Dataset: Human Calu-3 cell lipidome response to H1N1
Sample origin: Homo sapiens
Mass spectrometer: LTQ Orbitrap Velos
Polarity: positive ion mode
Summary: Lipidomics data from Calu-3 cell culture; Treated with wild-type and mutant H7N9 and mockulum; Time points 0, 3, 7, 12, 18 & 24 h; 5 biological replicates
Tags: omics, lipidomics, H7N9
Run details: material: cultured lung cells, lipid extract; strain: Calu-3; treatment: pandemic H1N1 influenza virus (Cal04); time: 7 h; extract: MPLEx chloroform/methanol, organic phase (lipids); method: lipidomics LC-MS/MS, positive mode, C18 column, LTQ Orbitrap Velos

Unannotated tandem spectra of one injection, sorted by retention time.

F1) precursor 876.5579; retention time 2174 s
858.5415:100 789.5752:99 817.5940:54 592.5035:46 840.8512:40 790.5034:35 691.7183:33 787.6820:32 791.5564:29 816.5039:22

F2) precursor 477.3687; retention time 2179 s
459.4949:100 460.3855:74 432.9760:33 365.4471:32 417.1582:27 458.7736:15 469.0602:14 431.1286:13 418.2157:11 467.9612:11

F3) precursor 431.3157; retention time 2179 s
98.9842:100 208.9529:36 210.9499:20 320.9193:5 318.9217:3 413.0769:3

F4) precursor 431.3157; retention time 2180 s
320.9023:100 318.9029:56 208.8668:11 210.8975:5 413.1956:4 320.0356:3 372.9934:3 321.9369:3

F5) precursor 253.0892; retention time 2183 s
235.1306:100 211.0473:69 195.0531:53 192.9653:47 207.1737:26 217.1302:20 174.9338:14 176.9711:14 169.0930:8 197.1203:8

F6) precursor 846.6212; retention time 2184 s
828.5703:100 787.5309:99 661.6426:40 829.5380:32 184.0210:21 810.4464:16 748.5759:16 772.8698:15 662.5425:14 786.5420:13

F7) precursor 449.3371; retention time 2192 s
409.7866:100 109.0758:31 360.9007:30 358.8932:23 109.8989:20 150.1781:19 247.7962:18 176.1491:16 300.2376:15 401.4939:15

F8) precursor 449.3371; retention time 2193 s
393.1120:100 431.3420:95 389.0860:43 440.2316:22 391.3623:22 404.9815:19 432.2173:18 364.9340:17 347.0510:15 413.2931:13

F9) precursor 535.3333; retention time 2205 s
423.2081:100 479.2699:23 367.1453:11

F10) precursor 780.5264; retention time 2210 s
721.4938:100 720.3181:61 762.6698:58 597.6127:26 763.4843:24 184.0409:24 724.5527:23 752.5809:18 717.2496:11 682.6324:11

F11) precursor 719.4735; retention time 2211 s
183.9719:100 701.2297:71 659.2628:20 702.5178:17 579.6389:16 655.8080:14 687.6290:13 523.6062:13 341.0974:12 676.1106:9

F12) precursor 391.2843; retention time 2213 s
279.0799:100 148.9206:89 261.0103:27 113.0568:26 166.9509:17 71.1008:6 331.1102:3 373.3229:3

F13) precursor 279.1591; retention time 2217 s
205.0002:100 261.2508:83 167.0962:20 149.1193:16 243.2839:13 219.0678:12 233.1117:12 237.2077:11 251.1614:11 181.2171:8

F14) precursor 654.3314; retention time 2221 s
637.4678:100 636.2111:96 569.2310:45 598.2626:44 594.1236:37 567.2353:31 624.3262:25 516.9766:20 325.3606:20 613.1764:19

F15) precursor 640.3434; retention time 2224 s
584.3325:100 622.1873:56 623.2277:41 555.0988:36 580.0380:35 283.2674:34 612.7357:31 518.4487:28 577.0210:26 583.4095:25

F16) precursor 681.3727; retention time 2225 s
663.5861:100 623.1890:69 583.6740:30 627.2322:28 596.1483:28 541.3636:28 620.9778:22 662.7844:22 617.8858:21 650.7902:20

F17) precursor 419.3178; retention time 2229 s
275.0295:100 127.0755:28 148.9630:17 293.2214:15 289.0489:14 261.0132:13 401.2837:5 141.0108:5 85.0908:5 307.1339:3

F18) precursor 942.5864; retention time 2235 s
925.7056:100 924.6165:70 822.6226:47 857.4988:46 884.5540:40 896.7045:37 854.5717:33 861.5537:30 780.5251:27 882.5336:26

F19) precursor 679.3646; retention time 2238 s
184.0728:100 185.0763:24 186.0775:17 133.0855:8 584.4833:6 535.6926:5 419.0062:5 664.1097:5 303.0142:5 346.2670:5

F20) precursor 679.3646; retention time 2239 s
660.9103:100 635.2676:90 661.7013:78 662.6138:67 184.1262:62 619.5483:55 561.3797:50 616.2744:44 670.2311:43 652.3802:30

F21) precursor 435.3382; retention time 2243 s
98.9841:100 210.9497:33 212.9465:10 208.9527:10 322.9147:6

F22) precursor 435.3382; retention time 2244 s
322.9556:100 324.9351:38 320.8806:32 417.3954:18 277.1606:9 210.9819:8 276.0937:8 323.9609:8 295.2546:6 294.1592:6

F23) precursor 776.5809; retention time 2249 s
758.6559:100 183.9950:93 591.5916:15 652.6511:4 733.5431:4 740.5615:4 691.3134:4 492.4084:4 759.7126:3 717.4725:3

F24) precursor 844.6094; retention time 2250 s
264.2682:100 184.0730:38 252.2681:15 282.2787:12 506.2357:8 505.2317:6 504.5135:4 339.2885:3 120.9662:3 195.0027:3

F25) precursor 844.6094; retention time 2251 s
506.2327:100 505.1238:96 502.5320:72 520.5740:64 826.5795:54 264.2294:48 459.3429:20 460.3123:12 785.5830:11 659.5416:8

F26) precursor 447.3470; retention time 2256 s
429.3996:100 289.0616:100 307.0952:53 431.2383:50 141.1540:46 391.2407:45 430.2736:38 387.1198:22 405.0973:18 374.1255:17

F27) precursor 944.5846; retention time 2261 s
926.5331:100 857.7271:57 881.6302:43 885.7468:41 542.2976:35 662.4520:29 824.6189:28 886.9244:27 684.5297:27 794.4807:24

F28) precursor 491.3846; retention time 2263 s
473.2635:100 431.3951:52 482.4101:43 474.0543:40 345.1627:22 448.0940:22 445.4833:22 402.9867:21 447.0917:21 402.0714:19

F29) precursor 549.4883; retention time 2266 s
549.4837:100 237.1841:10 265.2471:10 239.2114:9 531.5787:8 475.4405:5 211.1369:4 532.4740:4 409.0678:4 247.2498:3

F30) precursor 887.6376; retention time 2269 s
887.6273:100 869.8433:22 455.2255:20 813.3818:15 801.6908:14 870.9386:12 844.5356:10 830.0410:10 851.9269:10 286.9660:9

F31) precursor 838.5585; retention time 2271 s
779.6830:100 653.6183:80 820.6312:80 620.2588:53 655.5298:51 751.5692:50 778.7139:37 780.6925:31 753.3704:27 698.3948:26

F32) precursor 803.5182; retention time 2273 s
184.0730:100 339.2891:13 185.0770:12 311.2357:4 385.2750:4 125.0007:2 293.2253:2

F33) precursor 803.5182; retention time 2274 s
785.5911:100 339.3261:43 184.1085:41 385.3821:21 649.6341:15 799.2311:12 465.3741:11 705.8931:11 744.5707:11 786.7179:11

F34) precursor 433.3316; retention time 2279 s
289.0761:100 275.0653:97 141.0697:76 127.0463:70 293.1471:42 307.1389:41 85.1000:24 320.9703:19 322.9876:17 99.1042:15

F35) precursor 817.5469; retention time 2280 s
184.0731:100 195.0032:18 106.8786:6 680.0102:5 251.1738:5 480.2794:5 505.2236:5 94.8672:5 635.6599:5 749.7646:5

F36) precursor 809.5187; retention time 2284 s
184.0730:100 591.3224:11 146.9812:11 185.0767:8 590.3176:7 626.5253:7 373.1565:5 742.1942:5 280.0032:4 712.0063:4

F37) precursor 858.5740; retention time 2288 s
799.4664:100 840.3964:78 771.6194:55 184.0481:53 784.6302:32 503.4074:28 831.0519:25 796.2357:20 800.4146:17 773.5236:16

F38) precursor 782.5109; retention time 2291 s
219.1741:100 260.1643:43 184.0730:18 303.1703:16 346.1758:16 146.9817:6 203.1425:3 641.5104:2

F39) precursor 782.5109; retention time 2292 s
564.3444:100 723.5345:47 346.1506:35 260.0905:26 739.5496:11 641.6062:11 303.1512:8 219.1820:7 599.5503:7 764.7780:5

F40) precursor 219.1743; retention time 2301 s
203.1521:100 201.2344:48 191.1748:47 177.9803:29 161.0993:22 149.1841:21 159.0599:20 162.8125:17 202.1960:9 109.0979:9

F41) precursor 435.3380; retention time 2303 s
322.8812:100 324.8907:37 320.8910:29 291.2296:17 290.1437:15 323.9472:11 210.9542:11 417.4117:10 276.1314:10 141.1417:10

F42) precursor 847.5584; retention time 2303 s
219.1740:100 184.0728:60 703.4210:14 311.2567:14 205.1572:14 749.5424:13 664.5002:12 298.9872:11 280.9727:11 349.8891:8

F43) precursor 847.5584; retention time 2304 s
770.4127:100 552.4171:77 829.6958:54 788.5171:30 662.6215:20 298.8448:20 219.0959:12 749.6672:11 830.9348:11 703.4863:11

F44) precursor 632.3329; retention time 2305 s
576.3320:100 614.4523:48 341.2863:39 509.6928:33 163.0973:27 571.3374:27 613.7382:25 519.9773:23 179.0800:20 558.0472:20

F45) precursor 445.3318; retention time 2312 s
149.0232:100 405.7911:14 356.9021:11 359.0287:9 341.0199:9 167.0312:7 97.1014:6 147.1159:5 318.0414:5 149.1333:5

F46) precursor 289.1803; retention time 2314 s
271.2715:100 243.2600:25 273.0039:22 106.1098:19 253.2481:14 227.1507:14 207.2411:11 228.0961:11 262.1650:10 189.0122:9

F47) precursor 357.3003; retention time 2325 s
268.9916:100 339.1485:82 313.0372:79 270.0224:33 245.2894:24 274.0725:24 315.0618:22 327.7281:20 179.1310:18 302.0742:18

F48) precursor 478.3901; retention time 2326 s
433.2889:100 461.2556:19 460.3015:17 417.8850:15 420.0596:10 434.0684:6 397.2476:5 418.7122:4 392.8504:4 403.3554:3

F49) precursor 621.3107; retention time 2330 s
621.3178:100 565.2736:30 433.1519:20 509.2906:11 335.1802:4 271.2282:4 215.1862:3 603.5164:3 377.0462:2 561.2289:2

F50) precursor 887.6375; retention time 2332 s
286.9020:100 455.2630:100 870.2728:98 869.1420:66 802.0226:34 828.6144:29 623.5094:28 725.1414:19 851.5416:18 627.4644:17

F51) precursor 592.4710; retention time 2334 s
592.4783:100 531.3820:69 574.4901:56 575.3376:52 532.2319:33 583.9997:33 505.4554:31 533.2037:26 537.2236:11 548.4388:10

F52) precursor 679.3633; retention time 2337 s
662.5117:100 661.2515:87 669.9140:29 620.6160:25 484.8605:22 533.2971:19 600.9297:18 585.3143:18 551.8456:16 509.3592:15

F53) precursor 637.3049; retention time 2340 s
581.2422:100 637.3043:33 525.1796:22 184.0731:16 393.0864:5 185.0760:3

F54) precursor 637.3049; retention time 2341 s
581.2607:100 619.1267:8 582.3300:4 525.3298:3 628.2694:3 592.9806:2 577.1901:2

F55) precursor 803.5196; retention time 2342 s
184.0730:100 339.2887:11 185.0767:11 385.2719:4 311.2365:3

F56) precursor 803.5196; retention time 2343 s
785.5837:100 184.0585:34 339.3123:29 385.3251:19 311.2564:16 649.4466:16 786.5887:12 476.3603:11 185.1458:10 729.7076:9

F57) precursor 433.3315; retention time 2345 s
289.0833:100 275.1309:87 127.1603:51 307.2166:21 85.0897:19 293.1688:17 320.9326:17 99.0883:16 322.9297:11 149.0049:10

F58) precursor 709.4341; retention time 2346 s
650.6279:100 691.3777:35 690.6624:27 649.4399:17 585.5624:16 483.3158:15 482.4987:13 678.7074:13 184.0113:12 611.7424:12

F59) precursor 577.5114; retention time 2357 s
559.4565:100 266.2880:70 265.2708:60 560.5225:49 568.8682:45 519.4318:32 322.3459:28 238.1834:22 521.3712:22 220.1500:21

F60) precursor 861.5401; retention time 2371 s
505.2428:100 774.4772:99 843.5403:81 802.7278:72 773.4810:69 817.5403:65 719.1925:50 783.6542:47 844.5812:44 599.6213:42
